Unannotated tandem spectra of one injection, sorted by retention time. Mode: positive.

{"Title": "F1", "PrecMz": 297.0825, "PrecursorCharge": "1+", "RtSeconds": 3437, "ions": [[284.2280, 161], [283.8260, 188], [270.1240, 247], [252.9780, 182], [228.0260, 706], [227.0051, 999], [226.0480, 530], [181.8600, 150], [99.0510, 457], [97.0780, 228], [92.9671, 235], [92.0711, 220], [91.0890, 254], [74.9710, 165], [72.8900, 286], [71.0411, 168], [56.9040, 150], [54.9310, 455]]}

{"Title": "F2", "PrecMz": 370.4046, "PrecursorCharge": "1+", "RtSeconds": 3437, "ions": [[328.1770, 195], [327.4040, 44], [299.9750, 999], [299.2070, 262], [298.8620, 79], [282.2690, 92], [281.9110, 237], [227.0161, 55], [226.0820, 49], [167.9430, 490], [167.0260, 777], [150.0200, 551], [149.0150, 750], [99.0000, 49], [91.0510, 88], [72.9900, 94], [70.9831, 62], [56.9621, 54]]}

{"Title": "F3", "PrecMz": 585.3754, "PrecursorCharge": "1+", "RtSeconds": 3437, "ions": [[568.6891, 368], [551.1650, 999], [525.2050, 501], [524.2770, 366], [488.5900, 579], [456.0330, 357], [432.2991, 365], [406.9680, 320], [400.7041, 491], [367.0091, 313], [284.1591, 320], [226.9970, 344], [222.8550, 347], [201.9730, 457], [184.2151, 421], [107.9280, 732], [102.1160, 449], [85.9700, 720]]}

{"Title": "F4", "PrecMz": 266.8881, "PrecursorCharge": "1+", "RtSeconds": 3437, "ions": [[249.0700, 747], [243.9570, 999], [221.1220, 293], [209.2170, 270], [207.1490, 208], [203.1011, 244], [196.8970, 241], [179.0290, 360], [165.1230, 281], [123.0590, 326], [121.0410, 212], [99.0610, 434], [97.0570, 357], [95.1181, 330], [84.9420, 726], [83.0190, 232], [71.0230, 273], [56.9100, 492]]}

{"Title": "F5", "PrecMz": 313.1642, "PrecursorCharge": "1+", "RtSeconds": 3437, "ions": [[242.2220, 14], [227.0450, 12], [225.9820, 45], [225.1210, 579], [153.1400, 22], [149.9310, 244], [148.9500, 399], [141.0271, 13], [107.0790, 16], [100.0090, 13], [99.0800, 63], [92.0891, 554], [91.0790, 999], [81.0500, 239], [78.9890, 31], [72.9830, 14], [58.0631, 13], [56.9490, 39]]}

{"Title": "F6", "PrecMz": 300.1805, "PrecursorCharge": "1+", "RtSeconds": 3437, "ions": [[283.1950, 299], [282.1220, 999], [265.1301, 218], [255.0740, 191], [246.8560, 195], [239.9990, 213], [229.0660, 160], [184.0090, 183], [137.1400, 169], [132.9080, 158], [98.9570, 153], [97.0390, 377], [86.0640, 219], [83.0470, 326], [70.9651, 338], [60.0731, 247], [56.9611, 802], [54.9120, 191]]}

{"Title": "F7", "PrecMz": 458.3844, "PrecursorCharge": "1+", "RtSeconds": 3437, "ions": [[441.2231, 194], [420.3651, 179], [392.3170, 201], [372.2291, 240], [362.8560, 198], [330.3400, 159], [329.1651, 176], [313.8241, 188], [281.2040, 217], [279.3040, 302], [232.1240, 198], [212.0640, 181], [202.9640, 999], [186.1380, 152], [87.9911, 387], [86.0610, 222], [84.0271, 297], [74.0400, 191]]}

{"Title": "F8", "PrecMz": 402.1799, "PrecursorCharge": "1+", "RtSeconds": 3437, "ions": [[299.9271, 387], [299.1290, 172], [296.1040, 999], [295.1140, 160], [240.0560, 784], [239.1250, 377], [228.0121, 178], [226.0480, 998], [225.0600, 817], [222.1060, 432], [221.0400, 310], [171.0950, 308], [166.9710, 188], [148.9670, 166], [100.0140, 167], [99.0361, 865], [91.0680, 200], [72.9960, 175]]}

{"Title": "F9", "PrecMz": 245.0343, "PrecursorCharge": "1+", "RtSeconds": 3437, "ions": [[234.9560, 77], [221.9940, 280], [219.0860, 227], [216.9801, 526], [215.0450, 51], [178.9570, 111], [170.9670, 49], [162.9010, 999], [160.9250, 578], [144.9281, 531], [140.0611, 120], [132.9180, 71], [102.9310, 55], [99.0180, 74], [86.0300, 109], [84.0950, 71], [82.9990, 60], [54.9531, 78]]}

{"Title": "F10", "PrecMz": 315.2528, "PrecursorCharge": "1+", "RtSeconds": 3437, "ions": [[226.9861, 279], [226.0800, 911], [225.0950, 439], [203.1610, 700], [185.1580, 291], [150.9470, 215], [149.9491, 300], [148.9881, 682], [139.1490, 873], [121.1350, 481], [111.0980, 184], [96.9970, 270], [93.0860, 193], [92.0031, 506], [91.0860, 999], [80.9770, 669], [71.0350, 449], [56.9690, 502]]}

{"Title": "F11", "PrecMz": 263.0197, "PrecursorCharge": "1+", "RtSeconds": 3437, "ions": [[245.2800, 322], [244.8000, 176], [218.9200, 773], [217.9941, 260], [217.0020, 877], [189.1440, 170], [179.0941, 225], [171.8690, 191], [170.8480, 239], [162.9890, 999], [161.9901, 855], [160.9570, 718], [144.9300, 691], [135.0490, 196], [132.0651, 160], [123.1060, 193], [113.0880, 162], [56.9981, 218]]}

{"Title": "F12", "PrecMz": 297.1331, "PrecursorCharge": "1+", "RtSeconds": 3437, "ions": [[282.9510, 164], [281.0260, 135], [279.1571, 52], [229.0040, 112], [227.0080, 999], [226.1250, 151], [225.1030, 392], [123.1041, 49], [97.0890, 64], [93.1280, 88], [91.0520, 268], [81.0460, 222], [74.9490, 54], [72.9731, 276], [71.0970, 74], [68.9700, 66], [56.9350, 178], [54.8990, 325]]}

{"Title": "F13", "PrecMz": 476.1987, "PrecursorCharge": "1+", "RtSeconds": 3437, "ions": [[372.1450, 604], [371.0431, 394], [301.9690, 999], [301.0030, 348], [298.0050, 540], [297.0670, 515], [241.0680, 465], [239.9850, 403], [239.0730, 455], [227.1410, 492], [226.0590, 289], [225.1440, 313], [224.0691, 311], [222.9841, 590], [222.0531, 823], [221.1170, 560], [168.9510, 378], [148.9380, 590]]}

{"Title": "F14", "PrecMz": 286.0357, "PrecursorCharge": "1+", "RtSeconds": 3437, "ions": [[269.1181, 224], [245.9791, 149], [218.0270, 387], [215.9620, 115], [174.0590, 143], [171.1520, 114], [162.9630, 193], [161.8770, 775], [160.9310, 155], [119.0201, 105], [111.0770, 438], [99.0151, 999], [82.9630, 135], [81.0920, 109], [72.9741, 136], [68.9920, 348], [65.0810, 92], [62.9391, 245]]}

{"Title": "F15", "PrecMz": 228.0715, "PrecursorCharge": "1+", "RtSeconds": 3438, "ions": [[218.0611, 86], [200.1490, 251], [186.1380, 57], [104.9480, 52], [100.0760, 79], [98.0271, 58], [95.1250, 135], [84.9681, 66], [84.0780, 189], [83.0311, 220], [73.9360, 50], [72.9630, 270], [71.0570, 110], [69.9560, 57], [60.0420, 206], [56.9990, 208], [55.9520, 393], [54.9841, 999]]}

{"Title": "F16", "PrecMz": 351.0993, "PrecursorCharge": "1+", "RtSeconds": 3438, "ions": [[321.9471, 46], [291.0290, 62], [284.1571, 41], [240.8290, 36], [228.0860, 999], [217.8120, 33], [215.0170, 33], [209.9701, 62], [199.9881, 84], [193.1521, 43], [172.0631, 26], [155.1581, 38], [147.0610, 36], [134.1120, 44], [100.9990, 459], [71.0050, 33], [58.9561, 39], [56.9710, 44]]}

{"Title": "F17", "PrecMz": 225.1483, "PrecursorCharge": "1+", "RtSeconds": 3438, "ions": [[209.1940, 20], [207.1640, 17], [197.1090, 35], [169.1030, 21], [164.9800, 16], [146.9560, 44], [141.1021, 16], [123.1251, 18], [109.1010, 24], [105.0431, 369], [99.0691, 29], [97.1350, 29], [94.9430, 35], [81.0441, 309], [79.0431, 145], [69.0320, 35], [56.9171, 34], [54.9751, 999]]}

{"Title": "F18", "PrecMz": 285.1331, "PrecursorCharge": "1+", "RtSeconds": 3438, "ions": [[271.0381, 145], [268.9860, 350], [244.1431, 138], [234.0280, 118], [215.9361, 412], [213.8330, 107], [187.9510, 142], [171.9581, 194], [169.8760, 209], [160.9161, 104], [159.8781, 999], [144.1290, 208], [143.0070, 167], [142.0400, 283], [131.9480, 118], [112.0340, 108], [99.0760, 281], [56.9530, 197]]}

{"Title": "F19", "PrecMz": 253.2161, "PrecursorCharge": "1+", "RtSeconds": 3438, "ions": [[229.9400, 126], [228.9140, 178], [197.1820, 999], [179.0681, 394], [161.1000, 116], [149.1301, 119], [141.0311, 865], [121.0910, 107], [109.1470, 251], [105.1100, 114], [99.0380, 926], [96.9800, 283], [95.0080, 317], [83.0880, 254], [80.9650, 179], [68.9160, 177], [59.0670, 178], [56.9430, 624]]}

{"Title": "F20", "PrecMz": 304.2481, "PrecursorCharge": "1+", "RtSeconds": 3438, "ions": [[258.1501, 64], [216.0900, 46], [215.1420, 118], [199.0680, 96], [195.0460, 47], [163.0020, 44], [160.0550, 96], [153.0061, 37], [143.0410, 46], [113.0360, 145], [111.9540, 42], [110.9901, 999], [99.0780, 102], [82.9920, 49], [81.1050, 43], [71.0920, 37], [69.0360, 465], [55.0010, 38]]}

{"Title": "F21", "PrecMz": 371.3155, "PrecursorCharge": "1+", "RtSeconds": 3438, "ions": [[356.9901, 412], [355.1230, 224], [301.0781, 129], [299.1891, 91], [286.9531, 999], [286.0840, 126], [285.0320, 280], [271.0291, 113], [149.0180, 137], [147.0350, 139], [130.0180, 152], [128.9821, 203], [110.9890, 207], [100.9960, 151], [92.9981, 158], [91.1110, 542], [74.9540, 126], [73.0370, 622]]}

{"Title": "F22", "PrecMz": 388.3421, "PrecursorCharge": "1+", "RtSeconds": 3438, "ions": [[354.9370, 126], [284.9231, 67], [246.7971, 58], [240.0431, 77], [227.8631, 56], [227.0870, 97], [226.0860, 97], [224.9011, 46], [167.0280, 55], [148.9821, 66], [146.9710, 514], [129.0480, 999], [111.0990, 697], [101.0710, 262], [90.9130, 84], [73.0160, 90], [71.0440, 141], [56.9961, 161]]}

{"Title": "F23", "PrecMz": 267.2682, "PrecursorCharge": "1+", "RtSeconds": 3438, "ions": [[249.0470, 795], [243.8161, 349], [209.0171, 263], [168.9880, 277], [151.1251, 271], [149.0220, 275], [123.0691, 277], [120.9221, 529], [102.9310, 245], [98.9700, 999], [97.0460, 368], [95.0180, 248], [83.0630, 362], [81.0780, 449], [70.9851, 359], [68.9541, 324], [57.0031, 783], [55.0190, 355]]}

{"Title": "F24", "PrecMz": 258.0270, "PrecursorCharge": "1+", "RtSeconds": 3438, "ions": [[239.8940, 305], [217.0771, 447], [216.2490, 590], [215.8251, 460], [198.1291, 225], [157.8851, 248], [154.0350, 246], [135.1421, 246], [123.0381, 497], [121.0150, 285], [112.1510, 239], [97.0531, 276], [84.9711, 248], [84.0180, 219], [72.0050, 337], [68.9600, 377], [57.9291, 999], [56.9141, 782]]}

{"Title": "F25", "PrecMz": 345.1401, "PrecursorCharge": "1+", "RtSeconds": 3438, "ions": [[328.7670, 249], [327.1300, 932], [255.0891, 529], [237.8901, 325], [233.1811, 324], [229.0381, 275], [221.9171, 999], [207.0611, 308], [201.0650, 345], [159.1010, 248], [145.0440, 258], [121.0591, 256], [111.0261, 379], [108.9960, 245], [90.9170, 364], [86.0430, 248], [72.9791, 229], [70.9660, 356]]}

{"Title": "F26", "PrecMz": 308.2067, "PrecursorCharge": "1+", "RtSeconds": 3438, "ions": [[290.1411, 181], [289.8051, 88], [248.9430, 116], [233.8390, 146], [213.7820, 86], [148.8250, 124], [144.0710, 99], [134.1090, 91], [128.9240, 115], [120.9901, 247], [115.0611, 188], [101.1401, 999], [85.0010, 173], [79.9840, 86], [73.0820, 227], [70.9281, 97], [58.9160, 147], [56.9810, 558]]}

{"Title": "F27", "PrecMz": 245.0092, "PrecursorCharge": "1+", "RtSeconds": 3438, "ions": [[236.0310, 114], [218.0160, 505], [215.9980, 144], [171.9890, 90], [163.8910, 120], [162.9281, 145], [161.9200, 999], [159.9511, 79], [143.9690, 72], [135.9740, 72], [133.9441, 126], [131.8961, 184], [115.0191, 657], [113.9921, 214], [112.1330, 109], [68.9640, 219], [57.9241, 73], [54.9690, 84]]}

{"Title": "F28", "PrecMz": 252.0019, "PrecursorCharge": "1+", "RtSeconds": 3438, "ions": [[235.1420, 999], [234.0970, 237], [223.8801, 297], [217.1711, 143], [208.0001, 219], [206.1901, 151], [197.9001, 312], [196.2030, 622], [192.0260, 151], [154.0210, 205], [149.8430, 159], [149.0241, 264], [121.0781, 154], [100.9510, 273], [98.9331, 210], [84.9260, 167], [58.9181, 947], [57.0511, 582]]}

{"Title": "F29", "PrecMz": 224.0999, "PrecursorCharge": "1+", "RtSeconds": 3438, "ions": [[209.8671, 229], [197.9080, 140], [170.1530, 148], [168.0550, 187], [164.9470, 150], [149.9860, 999], [149.0310, 467], [140.0230, 686], [121.9350, 335], [117.9340, 240], [100.0630, 261], [93.0070, 230], [92.0280, 206], [90.8990, 184], [85.9990, 160], [77.8860, 270], [73.9590, 266], [73.0591, 318]]}

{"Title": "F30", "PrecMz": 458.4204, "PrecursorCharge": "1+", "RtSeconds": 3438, "ions": [[449.4810, 181], [419.1160, 210], [405.3220, 166], [404.9821, 424], [375.1690, 218], [361.1721, 177], [352.2530, 211], [348.7531, 430], [325.2710, 197], [313.2560, 250], [293.2760, 196], [290.0070, 173], [269.7140, 233], [216.9430, 174], [181.2171, 211], [152.9890, 186], [139.0650, 297], [127.0590, 999]]}

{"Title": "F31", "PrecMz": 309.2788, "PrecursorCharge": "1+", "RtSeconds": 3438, "ions": [[291.0450, 25], [281.1410, 18], [220.9871, 28], [187.1940, 23], [151.1130, 20], [127.1290, 19], [125.0700, 17], [123.0350, 82], [117.1170, 92], [111.1380, 34], [109.1320, 27], [99.0901, 31], [97.0920, 33], [95.1260, 39], [83.1000, 24], [81.1150, 34], [58.9001, 999], [56.9500, 142]]}

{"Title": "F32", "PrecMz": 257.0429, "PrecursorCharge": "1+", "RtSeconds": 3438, "ions": [[239.2560, 220], [201.0711, 232], [197.0750, 233], [182.9900, 374], [140.9910, 368], [133.1050, 268], [120.9630, 277], [109.0981, 268], [107.9821, 232], [99.0391, 261], [95.0700, 321], [88.9740, 264], [84.9831, 258], [81.0021, 290], [70.9871, 516], [69.0410, 261], [56.9711, 999], [54.9071, 246]]}

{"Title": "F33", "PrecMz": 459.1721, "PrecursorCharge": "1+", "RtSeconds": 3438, "ions": [[370.0500, 220], [299.9171, 777], [299.0330, 211], [296.0701, 258], [240.0331, 999], [238.9280, 619], [225.9530, 517], [225.2410, 490], [224.8980, 767], [222.1311, 327], [220.9790, 558], [167.9290, 380], [167.0921, 548], [150.0170, 278], [149.0710, 784], [92.0611, 150], [91.0740, 264], [73.0721, 274]]}

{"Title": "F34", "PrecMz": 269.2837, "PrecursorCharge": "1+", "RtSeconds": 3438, "ions": [[213.0230, 24], [163.0321, 22], [153.0620, 24], [145.0370, 30], [139.0211, 27], [125.1491, 45], [121.0860, 32], [111.0760, 32], [109.1200, 26], [99.0640, 999], [94.9770, 32], [85.0551, 31], [83.0050, 60], [80.9860, 55], [71.0380, 27], [69.0490, 74], [56.9461, 129], [54.9180, 369]]}

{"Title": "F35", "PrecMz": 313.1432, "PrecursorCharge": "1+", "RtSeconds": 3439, "ions": [[226.1080, 273], [225.0740, 193], [203.1510, 816], [185.0200, 209], [150.9061, 164], [149.9550, 214], [149.0150, 522], [139.1090, 999], [121.0900, 539], [111.1390, 119], [97.0850, 158], [93.0230, 204], [92.0040, 318], [91.0340, 849], [81.0270, 237], [71.0380, 295], [56.9681, 380], [54.9550, 215]]}

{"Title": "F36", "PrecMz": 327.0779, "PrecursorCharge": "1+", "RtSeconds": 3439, "ions": [[300.1481, 26], [241.8181, 22], [238.9691, 999], [233.9541, 63], [228.2491, 21], [226.9191, 36], [225.2230, 106], [224.8980, 171], [221.1020, 893], [153.8060, 40], [98.9930, 228], [91.0891, 46], [84.9670, 28], [84.0921, 22], [73.0550, 82], [71.0860, 25], [68.9910, 25], [57.0690, 70]]}

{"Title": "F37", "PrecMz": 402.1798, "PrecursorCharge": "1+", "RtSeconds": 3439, "ions": [[301.9870, 452], [300.8460, 552], [298.0970, 581], [297.0821, 404], [239.9830, 653], [239.0440, 531], [228.0181, 999], [226.9490, 698], [226.0680, 724], [225.0361, 702], [224.0161, 709], [223.2230, 534], [222.8750, 629], [221.9171, 565], [150.9871, 679], [150.0490, 496], [149.0521, 727], [71.0551, 558]]}

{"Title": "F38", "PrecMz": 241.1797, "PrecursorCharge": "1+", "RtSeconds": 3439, "ions": [[222.9430, 570], [185.0641, 311], [159.0841, 256], [156.9281, 277], [123.0880, 423], [113.9371, 326], [113.0260, 329], [109.0110, 327], [105.0470, 297], [97.0411, 460], [90.9760, 266], [85.0500, 372], [83.0051, 438], [81.0821, 329], [72.9260, 328], [68.9891, 857], [56.9360, 999], [54.9141, 316]]}

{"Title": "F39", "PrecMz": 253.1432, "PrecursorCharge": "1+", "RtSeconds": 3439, "ions": [[235.1230, 215], [199.0530, 225], [197.1390, 876], [178.9890, 300], [159.1431, 224], [140.9971, 529], [136.9780, 271], [123.0370, 205], [107.0090, 184], [98.9920, 999], [97.0521, 237], [94.9780, 232], [85.1130, 323], [82.9710, 193], [81.0660, 304], [69.1011, 427], [58.9000, 255], [56.9671, 539]]}

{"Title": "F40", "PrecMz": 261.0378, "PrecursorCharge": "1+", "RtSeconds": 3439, "ions": [[245.0470, 465], [234.9681, 253], [218.9590, 999], [217.9170, 354], [217.1521, 576], [216.7870, 273], [178.9840, 276], [162.9630, 996], [161.9820, 489], [160.9970, 940], [147.1120, 280], [145.0080, 532], [123.0861, 460], [119.0041, 265], [109.0080, 409], [94.9621, 437], [81.0740, 317], [68.9340, 284]]}

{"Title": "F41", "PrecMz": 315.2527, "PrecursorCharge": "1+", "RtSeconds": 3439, "ions": [[260.2010, 242], [246.0101, 288], [227.0240, 286], [217.0991, 320], [215.9590, 563], [204.1061, 255], [203.0311, 541], [197.0151, 270], [140.1561, 844], [139.1790, 808], [121.0060, 410], [91.9410, 394], [88.1010, 322], [85.0870, 360], [81.0391, 257], [71.0330, 416], [56.9540, 999], [54.9210, 302]]}

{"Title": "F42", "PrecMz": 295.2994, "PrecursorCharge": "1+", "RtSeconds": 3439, "ions": [[229.0710, 21], [227.0430, 148], [225.0291, 999], [91.0530, 229], [73.0171, 220], [58.9401, 11], [56.9980, 22]]}

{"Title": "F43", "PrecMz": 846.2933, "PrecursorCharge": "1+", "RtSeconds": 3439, "ions": [[688.8190, 272], [608.9970, 124], [566.1440, 279], [549.6760, 139], [509.0890, 129], [504.1480, 123], [441.2361, 179], [369.2610, 460], [298.9781, 358], [295.0251, 293], [239.1030, 999], [226.9480, 324], [225.1801, 301], [221.2710, 150], [220.9100, 636], [167.1591, 250], [149.0370, 377], [120.0370, 129]]}

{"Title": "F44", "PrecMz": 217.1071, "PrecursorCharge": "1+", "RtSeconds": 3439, "ions": [[203.1231, 30], [201.1680, 28], [191.0940, 13], [177.0561, 16], [173.0731, 21], [163.0790, 20], [161.1170, 35], [159.0550, 37], [145.0550, 20], [141.0141, 255], [135.1350, 15], [121.0461, 18], [119.1150, 21], [109.0550, 15], [107.0400, 25], [104.9560, 179], [95.0321, 999], [76.9980, 49]]}

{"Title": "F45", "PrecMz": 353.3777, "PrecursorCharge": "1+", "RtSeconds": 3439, "ions": [[335.0020, 122], [325.1330, 115], [317.7230, 113], [294.8270, 182], [264.9661, 116], [235.2651, 183], [209.2651, 130], [164.9340, 142], [152.9641, 129], [120.9381, 122], [100.9080, 219], [100.0650, 576], [98.9920, 572], [97.0971, 285], [70.9690, 441], [68.9410, 176], [58.9691, 188], [56.9740, 999]]}

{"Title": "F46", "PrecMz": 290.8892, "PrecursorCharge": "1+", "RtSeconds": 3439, "ions": [[249.0710, 295], [229.1341, 483], [227.2840, 294], [221.0420, 605], [218.8771, 710], [215.0880, 376], [207.0561, 358], [203.2130, 576], [201.0311, 465], [197.0380, 999], [135.8430, 294], [120.9780, 568], [105.1131, 339], [101.0741, 344], [88.9220, 364], [85.0470, 422], [69.0380, 384], [56.9621, 435]]}

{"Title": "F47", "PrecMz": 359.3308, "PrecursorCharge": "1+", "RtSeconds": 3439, "ions": [[345.6990, 19], [341.1090, 93], [324.9081, 24], [270.1611, 183], [269.1620, 49], [242.9380, 17], [226.1500, 48], [211.0891, 24], [207.1081, 20], [177.1030, 85], [99.9970, 454], [99.0411, 999], [97.1230, 21], [91.1191, 67], [83.0201, 23], [82.0610, 22], [72.9961, 39], [56.9660, 25]]}

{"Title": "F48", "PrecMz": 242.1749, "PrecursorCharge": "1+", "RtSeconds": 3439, "ions": [[224.1810, 517], [223.8101, 236], [216.0890, 999], [213.9481, 315], [200.1970, 254], [175.8360, 326], [161.0321, 238], [159.8960, 379], [157.8820, 999], [139.9640, 199], [126.1120, 535], [124.9780, 233], [118.9631, 187], [88.0480, 534], [85.9570, 395], [84.9320, 202], [69.9040, 336], [56.9871, 435]]}

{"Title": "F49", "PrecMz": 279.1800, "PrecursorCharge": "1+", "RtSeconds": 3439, "ions": [[267.0630, 999], [265.0800, 395], [264.7801, 93], [263.1660, 92], [238.9421, 120], [221.2020, 61], [151.0071, 134], [150.0990, 165], [148.9120, 97], [137.1400, 82], [108.9641, 166], [97.0910, 119], [90.9900, 267], [73.0110, 543], [70.9760, 104], [66.9660, 90], [57.0560, 94], [54.9930, 61]]}

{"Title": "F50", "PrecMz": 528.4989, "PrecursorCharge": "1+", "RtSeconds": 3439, "ions": [[494.6610, 117], [494.0880, 79], [478.8080, 91], [474.6691, 158], [439.5370, 86], [418.9930, 123], [392.7101, 83], [241.0721, 131], [229.1260, 124], [212.8620, 77], [183.7790, 98], [133.0520, 60], [129.1170, 191], [120.0530, 118], [115.8780, 61], [102.1390, 999], [88.8800, 98], [85.0890, 67]]}

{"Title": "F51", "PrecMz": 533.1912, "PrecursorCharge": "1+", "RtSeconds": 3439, "ions": [[358.8000, 252], [313.0231, 260], [300.9611, 428], [299.0101, 500], [297.2241, 770], [283.2180, 356], [241.0750, 598], [240.0020, 879], [239.0540, 999], [227.1540, 441], [226.8090, 501], [225.0150, 693], [222.9121, 348], [222.0341, 441], [221.1580, 950], [167.0390, 562], [148.9960, 377], [91.0130, 336]]}

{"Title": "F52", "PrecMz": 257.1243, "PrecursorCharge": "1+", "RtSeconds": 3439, "ions": [[239.0480, 325], [210.9821, 273], [197.0960, 188], [183.0751, 388], [158.8301, 253], [149.0891, 185], [142.1380, 368], [140.9600, 194], [131.0741, 224], [119.0240, 201], [107.9791, 294], [96.9810, 348], [88.9571, 250], [85.0241, 394], [83.0931, 239], [71.0341, 430], [57.0841, 999], [55.0240, 446]]}

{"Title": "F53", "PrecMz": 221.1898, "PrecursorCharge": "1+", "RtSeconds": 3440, "ions": [[206.9990, 33], [193.0070, 22], [179.0250, 41], [175.0020, 23], [165.0200, 28], [161.0900, 52], [136.9930, 35], [121.0820, 25], [119.0361, 24], [105.0850, 36], [94.9891, 69], [93.0390, 20], [90.9840, 999], [80.9650, 19], [75.1010, 48], [72.9970, 906], [60.9670, 18], [57.0590, 30]]}

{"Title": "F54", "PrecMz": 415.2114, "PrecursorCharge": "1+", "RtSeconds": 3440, "ions": [[344.9940, 999], [344.2081, 65], [279.8811, 56], [279.0510, 39], [260.3040, 33], [230.9720, 34], [200.9781, 41], [184.9780, 34], [177.2100, 44], [119.0250, 996], [109.0660, 33], [102.0581, 47], [95.0440, 35], [90.9531, 336], [86.0540, 58], [74.0150, 40], [73.0940, 363], [72.0650, 39]]}

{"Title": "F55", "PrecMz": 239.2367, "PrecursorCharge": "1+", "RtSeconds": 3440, "ions": [[221.0750, 999], [215.9521, 70], [193.1230, 86], [151.1770, 65], [149.0770, 127], [133.1140, 120], [123.1540, 82], [118.9320, 67], [105.0360, 252], [95.0690, 84], [91.0930, 672], [89.0390, 257], [82.9780, 81], [81.0120, 81], [73.0380, 398], [68.9711, 71], [58.9800, 74], [56.9761, 117]]}

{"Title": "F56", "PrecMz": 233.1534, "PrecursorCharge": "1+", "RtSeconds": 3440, "ions": [[218.9821, 999], [217.1110, 333], [214.9491, 435], [194.8841, 205], [187.0010, 191], [176.9380, 390], [172.9660, 295], [162.9270, 919], [161.0150, 517], [159.0310, 381], [144.8770, 925], [135.0261, 216], [121.0161, 250], [107.0811, 209], [105.0370, 470], [84.8960, 397], [58.8890, 355], [57.0260, 689]]}

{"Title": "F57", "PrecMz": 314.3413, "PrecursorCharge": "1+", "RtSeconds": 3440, "ions": [[226.0640, 59], [225.0511, 999], [149.9910, 328], [148.9700, 442], [125.0821, 19], [110.9921, 19], [106.9931, 16], [100.0080, 25], [99.0571, 145], [95.1211, 20], [92.0240, 535], [91.0640, 969], [84.9970, 18], [81.0751, 524], [79.0120, 46], [73.0221, 21], [69.0000, 19], [57.0320, 51]]}

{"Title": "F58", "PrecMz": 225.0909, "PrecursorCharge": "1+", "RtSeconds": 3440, "ions": [[209.1920, 27], [153.0201, 21], [149.0790, 15], [120.9560, 14], [106.9801, 13], [100.0710, 20], [97.0990, 19], [95.1220, 28], [84.8640, 50], [81.0110, 13], [72.9510, 179], [69.0280, 25], [56.9470, 22], [54.9440, 999]]}

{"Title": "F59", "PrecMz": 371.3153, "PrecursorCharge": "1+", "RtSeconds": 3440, "ions": [[357.0330, 615], [355.0251, 448], [303.0190, 141], [301.1630, 177], [286.9970, 999], [285.0490, 531], [270.9431, 186], [168.0731, 132], [147.0530, 207], [129.9860, 267], [129.0460, 378], [112.0070, 274], [110.9550, 401], [100.9660, 159], [92.9911, 216], [91.0540, 903], [74.9521, 153], [73.0071, 863]]}

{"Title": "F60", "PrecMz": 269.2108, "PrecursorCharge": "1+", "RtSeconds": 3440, "ions": [[213.1661, 25], [209.0360, 23], [197.8890, 16], [167.0801, 17], [135.1061, 16], [125.0870, 31], [123.0821, 25], [121.0870, 24], [109.0931, 27], [98.9861, 999], [97.0541, 31], [94.9751, 19], [93.0870, 20], [83.1100, 39], [81.0080, 41], [70.9871, 30], [68.9611, 54], [56.9890, 111]]}

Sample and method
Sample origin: Homo sapiens
Acquired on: Orbitrap Eclipse
Preparation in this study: NIST SRM 1950 plasma lipid extract, capillary nanoLC, nanoelectrospray, Orbitrap Eclipse; data-dependent MS/MS acquired in Orbitrap or linear ion trap.
This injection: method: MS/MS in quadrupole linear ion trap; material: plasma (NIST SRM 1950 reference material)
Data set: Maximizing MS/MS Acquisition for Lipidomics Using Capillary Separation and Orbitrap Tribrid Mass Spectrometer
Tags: lipidomics, nanoLC, tribrid instrument
